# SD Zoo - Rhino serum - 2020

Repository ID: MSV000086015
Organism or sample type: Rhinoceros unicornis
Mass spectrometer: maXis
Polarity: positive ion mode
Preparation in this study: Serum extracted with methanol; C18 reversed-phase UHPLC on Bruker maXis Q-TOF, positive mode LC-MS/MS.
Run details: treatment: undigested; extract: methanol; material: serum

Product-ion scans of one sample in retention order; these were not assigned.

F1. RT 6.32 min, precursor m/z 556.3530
strong (>30%): 556.349
medium (5-30%): 553.331 499.275
weak (<5%): 554.353 553.842 197.077 195.100 181.077 133.085 123.041

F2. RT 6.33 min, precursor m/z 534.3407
strong (>30%): 534.338
weak (<5%): 531.824 531.349 499.274 495.291 479.308 263.126 195.094 107.085 85.066

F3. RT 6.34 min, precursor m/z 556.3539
strong (>30%): 556.350
weak (<5%): 554.348 553.346 341.159 307.193 285.126 267.118 197.078 123.041 103.076

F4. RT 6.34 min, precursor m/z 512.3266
strong (>30%): 512.325
medium (5-30%): 509.313 237.110 89.060
weak (<5%): 510.305 267.114 251.124 179.066 165.054 139.008

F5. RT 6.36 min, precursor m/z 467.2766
strong (>30%): 467.273
medium (5-30%): 450.273 449.259 179.067 123.039
weak (<5%): 465.284 311.197 119.084 89.062

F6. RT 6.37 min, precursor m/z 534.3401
strong (>30%): 534.337
weak (<5%): 531.333 133.091 101.098

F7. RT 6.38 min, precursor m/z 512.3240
strong (>30%): 512.323
medium (5-30%): 509.314 468.279 239.092 219.099 89.061
weak (<5%): 279.115 163.075 133.086 123.041

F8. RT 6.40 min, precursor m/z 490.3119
strong (>30%): 490.310
medium (5-30%): 487.802 487.306 259.086 193.084 157.016
weak (<5%): 427.254 123.040

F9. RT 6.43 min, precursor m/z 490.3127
strong (>30%): 490.314
medium (5-30%): 487.803 419.174 169.085 123.039

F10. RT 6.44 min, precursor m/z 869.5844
strong (>30%): 869.586
weak (<5%): 211.095

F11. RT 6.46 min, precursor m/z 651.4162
strong (>30%): 651.411
weak (<5%): 649.383 649.340 648.936 519.310 341.205 211.090 137.058 133.088 80.947

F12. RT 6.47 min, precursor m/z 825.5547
strong (>30%): 825.555
weak (<5%): 585.241 293.137 123.080 123.040

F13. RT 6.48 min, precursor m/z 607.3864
strong (>30%): 607.385
weak (<5%): 605.323 345.196 335.185 327.188 197.080 147.101 145.119 137.057 133.081

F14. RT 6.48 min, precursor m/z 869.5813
strong (>30%): 869.582
weak (<5%): 869.364

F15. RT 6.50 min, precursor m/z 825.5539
strong (>30%): 825.553
weak (<5%): 789.501 507.254 335.185 269.132 255.121 235.128

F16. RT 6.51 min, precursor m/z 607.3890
strong (>30%): 607.387
medium (5-30%): 123.041
weak (<5%): 353.203 347.211 345.199 323.193 323.134 198.084 193.081 137.057

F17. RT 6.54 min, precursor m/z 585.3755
strong (>30%): 585.371
weak (<5%): 583.690 582.365 561.208 550.316 341.159 133.089 124.081 123.043 89.061

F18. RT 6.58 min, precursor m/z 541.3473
strong (>30%): 541.345
weak (<5%): 538.835 195.098 191.128 89.059

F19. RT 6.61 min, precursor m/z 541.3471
strong (>30%): 541.343
medium (5-30%): 237.107
weak (<5%): 539.331 538.343 309.181 263.123 223.095 147.103 123.045 89.061

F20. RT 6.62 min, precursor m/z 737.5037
strong (>30%): 737.504
weak (<5%): 629.332 447.197 431.285 345.196 209.082 197.087 133.084 89.060

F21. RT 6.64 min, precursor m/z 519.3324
strong (>30%): 519.333
medium (5-30%): 89.061
weak (<5%): 443.209 139.074 123.040 113.056 103.075

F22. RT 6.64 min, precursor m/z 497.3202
strong (>30%): 497.322
medium (5-30%): 495.297 494.318 137.057 133.086 123.042
weak (<5%): 237.108 195.097 181.081 175.028

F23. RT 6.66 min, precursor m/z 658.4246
strong (>30%): 658.419
medium (5-30%): 133.087
weak (<5%): 361.233 311.142 220.114 145.124 137.061 89.061

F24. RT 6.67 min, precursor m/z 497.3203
strong (>30%): 497.318
medium (5-30%): 494.314 137.100
weak (<5%): 495.318 251.122 195.099 181.085 152.079 147.000 103.075

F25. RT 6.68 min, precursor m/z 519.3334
strong (>30%): 519.329
medium (5-30%): 516.328 89.059
weak (<5%): 163.030

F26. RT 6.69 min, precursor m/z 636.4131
strong (>30%): 636.405
medium (5-30%): 633.386
weak (<5%): 634.382 329.154 221.136 189.143 159.137 133.084 123.040 89.059

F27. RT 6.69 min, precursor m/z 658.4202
strong (>30%): 658.419
weak (<5%): 421.230 369.197 177.112 159.130 145.123 137.056 123.041 89.058

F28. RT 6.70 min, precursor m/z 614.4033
strong (>30%): 237.107 181.086 155.111 147.098 141.092 133.086 103.076 101.058 89.060 87.045

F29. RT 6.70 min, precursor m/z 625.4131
strong (>30%): 622.028
medium (5-30%): 623.030 540.007
weak (<5%): 558.015 477.990

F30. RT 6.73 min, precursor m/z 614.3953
strong (>30%): 614.392
weak (<5%): 492.278 491.269 365.131 267.118 133.084 123.043 103.077 101.095 89.060
